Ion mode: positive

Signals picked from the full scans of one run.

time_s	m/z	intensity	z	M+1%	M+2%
939	563.533	3.1e1	-	-	-
939	704.695	2.8e1	-	-	-
939	661.645	2.5e1	-	-	-
939	637.658	2.5e1	-	-	-
939	525.516	2.2e1	-	-	-
939	186.979	5.3e1	-	-	-
939	243.890	5.1e1	-	-	-
939	546.501	3.8e1	-	-	-
939	678.683	2.6e1	-	-	-
939	625.651	2.5e1	-	-	-
939	611.646	1.7e1	-	-	-
939	521.494	1.6e1	-	-	-
939	717.708	1.4e1	-	-	-
939	125.975	9.1e0	-	-	-
939	102.508	9.1e0	-	-	-
940	338.345	5.3e1	-	-	-
940	596.610	4.3e1	-	-	-
940	512.522	3.5e1	-	-	-
940	673.659	2.6e1	-	-	-
940	603.566	2.2e1	-	-	-
940	679.708	2.0e1	-	-	-
940	558.506	1.9e1	-	-	-
940	714.715	1.6e1	-	-	-
940	468.452	1.6e1	-	-	-
940	703.696	1.4e1	-	-	-
940	105.958	1.3e1	-	-	-
940	306.899	1.2e1	-	-	-
940	630.597	4.6e1	-	-	-
940	512.512	3.3e1	-	-	-
940	508.490	3.2e1	-	-	-
940	496.495	3.2e1	-	-	-
940	223.989	2.9e1	-	-	-
940	666.691	2.5e1	-	-	-
940	138.978	2.2e1	-	-	-
940	686.671	2.2e1	-	-	-
940	103.958	2.1e1	-	-	-
941	574.539	4.6e1	-	-	-
941	658.641	3.3e1	-	-	-
941	583.606	2.6e1	-	-	-
941	651.658	2.6e1	-	-	-
941	617.588	2.5e1	-	-	-
941	629.591	2.3e1	-	-	-
941	675.666	2.1e1	-	-	-
941	113.967	2.0e1	-	-	-
941	687.669	1.8e1	-	-	-
941	528.560	1.5e1	-	-	-
941	534.507	4.6e1	-	-	-
941	644.613	3.0e1	-	-	-
941	140.961	2.3e1	-	-	-
941	657.627	2.0e1	-	-	-
942	596.619	4.6e1	-	-	-
942	186.983	3.6e1	-	-	-
942	663.669	3.1e1	-	-	-
942	555.564	2.8e1	-	-	-
942	115.964	2.4e1	-	-	-
942	626.562	2.3e1	-	-	-
942	927.249	1.9e1	-	-	-
942	626.679	1.8e1	-	-	-
942	511.502	1.8e1	-	-	-
942	495.468	1.2e1	-	-	-
942	549.516	3.4e1	-	-	-
942	678.698	3.3e1	-	-	-
942	621.624	3.2e1	-	-	-
942	482.471	2.4e1	-	-	-
942	645.610	2.1e1	-	-	-
942	547.499	2.0e1	-	-	-
942	158.964	2.0e1	-	-	-
942	480.457	1.7e1	-	-	-
943	591.564	3.4e1	-	-	-
943	686.656	3.4e1	-	-	-
943	546.508	3.1e1	-	-	-
943	652.671	2.9e1	-	-	-
943	623.635	2.9e1	-	-	-
943	670.642	2.6e1	-	-	-
943	575.533	2.5e1	-	-	-
943	570.599	2.4e1	-	-	-
943	615.568	2.0e1	-	-	-
943	453.786	1.7e1	-	-	-
943	114.015	1.7e1	-	-	-
943	676.679	4.0e1	-	-	-
943	633.621	3.5e1	-	-	-
943	660.641	3.5e1	-	-	-
943	617.577	2.5e1	-	-	-
943	215.125	1.9e1	-	-	-
943	752.717	1.0e1	-	-	-
944	628.584	3.0e1	-	-	-
944	666.704	2.6e1	-	-	-
944	521.480	1.8e1	-	-	-
944	470.470	1.6e1	-	-	-
944	100.959	1.3e1	-	-	-
944	526.537	5.0e1	1	43	-
944	600.549	3.3e1	-	-	-
944	589.544	2.4e1	-	-	-
944	542.559	2.3e1	-	-	-
944	494.467	2.3e1	-	-	-
944	714.688	2.2e1	-	-	-
944	185.120	1.2e1	-	-	-
944	472.496	1.0e1	-	-	-
945	141.958	2.8e1	-	-	-
945	525.523	2.7e1	-	-	-
945	556.581	2.7e1	-	-	-
945	245.884	2.7e1	-	-	-
945	690.701	2.7e1	-	-	-
945	226.953	1.8e1	-	-	-
945	102.130	1.4e1	-	-	-
945	105.958	1.3e1	-	-	-
945	1025.204	1.1e1	-	-	-
945	644.622	3.8e1	-	-	-
945	600.562	3.1e1	-	-	-
945	649.655	2.5e1	-	-	-
945	568.446	2.5e1	-	-	-
945	584.592	2.5e1	-	-	-
945	523.499	2.3e1	-	-	-
945	471.335	2.2e1	-	-	-
945	693.710	1.4e1	-	-	-
945	185.989	9.8e0	-	-	-
946	637.647	3.3e1	-	-	-
946	145.956	3.1e1	-	-	-
946	672.652	2.9e1	-	-	-
946	506.472	2.3e1	-	-	-
946	696.643	2.0e1	-	-	-
946	715.199	1.9e1	-	-	-
946	559.511	1.5e1	-	-	-
946	497.499	1.3e1	-	-	-
946	149.030	1.1e1	-	-	-
946	579.570	4.4e1	-	-	-
946	674.663	3.8e1	1	56	-
946	560.521	3.8e1	-	-	-
946	591.573	3.5e1	-	-	-
946	553.562	3.2e1	-	-	-
946	586.535	3.0e1	-	-	-
946	642.600	2.8e1	-	-	-
946	647.623	2.3e1	-	-	-
946	599.638	1.5e1	-	-	-
946	516.457	1.4e1	-	-	-
946	621.431	1.2e1	-	-	-
946	102.507	9.1e0	-	-	-
947	630.604	4.5e1	-	-	-
947	664.684	3.7e1	1	64	-
947	572.521	3.0e1	-	-	-
947	569.587	2.8e1	-	-	-
947	692.713	2.7e1	-	-	-
947	284.914	2.6e1	-	-	-
947	273.168	2.2e1	-	-	-
947	710.661	1.7e1	-	-	-
947	533.480	1.5e1	-	-	-
947	113.969	1.4e1	-	-	-
947	182.969	5.1e1	-	-	-
947	522.503	4.6e1	-	-	-
947	565.561	4.4e1	-	-	-
947	186.985	2.6e1	-	-	-
947	413.264	2.5e1	-	-	-
947	518.472	2.0e1	-	-	-
947	612.653	1.6e1	-	-	-
947	354.192	1.5e1	-	-	-
947	113.963	1.5e1	-	-	-
948	588.558	4.3e1	-	-	-
948	512.519	3.3e1	-	-	-
948	396.225	2.0e1	-	-	-
948	573.513	1.8e1	-	-	-
948	470.483	1.5e1	-	-	-
948	758.760	1.3e1	-	-	-
948	183.967	1.3e1	-	-	-
948	537.518	2.6e1	-	-	-
948	587.544	2.1e1	-	-	-
948	686.664	2.1e1	-	-	-
948	601.556	2.0e1	-	-	-
948	511.515	1.7e1	-	-	-
948	718.707	1.6e1	-	-	-
949	529.373	5.3e1	1	40	-
949	577.554	4.3e1	-	-	-
949	672.636	3.8e1	-	-	-
949	601.543	2.0e1	-	-	-
949	632.617	5.1e1	-	-	-
949	574.533	4.8e1	-	-	-
949	498.511	2.9e1	-	-	-
949	631.602	1.9e1	-	-	-
949	640.578	1.5e1	-	-	-
950	673.649	2.3e1	-	-	-
950	689.684	2.0e1	-	-	-
950	701.673	1.6e1	-	-	-
950	406.338	1.3e1	-	-	-
950	616.578	5.0e1	-	-	-
950	686.655	3.8e1	-	-	-
950	561.526	2.5e1	-	-	-
950	142.991	2.0e1	-	-	-
950	245.880	1.8e1	-	-	-
951	560.518	3.8e1	-	-	-
951	520.482	3.7e1	-	-	-
951	688.672	3.4e1	-	-	-
951	642.595	3.4e1	-	-	-
951	619.616	3.0e1	-	-	-
951	229.146	2.5e1	-	-	-
951	927.258	1.6e1	-	-	-
951	504.460	1.4e1	-	-	-
951	682.637	1.4e1	-	-	-
951	182.967	5.2e1	-	-	-
951	690.687	3.6e1	-	-	-
951	706.716	2.5e1	-	-	-
951	549.509	2.5e1	-	-	-
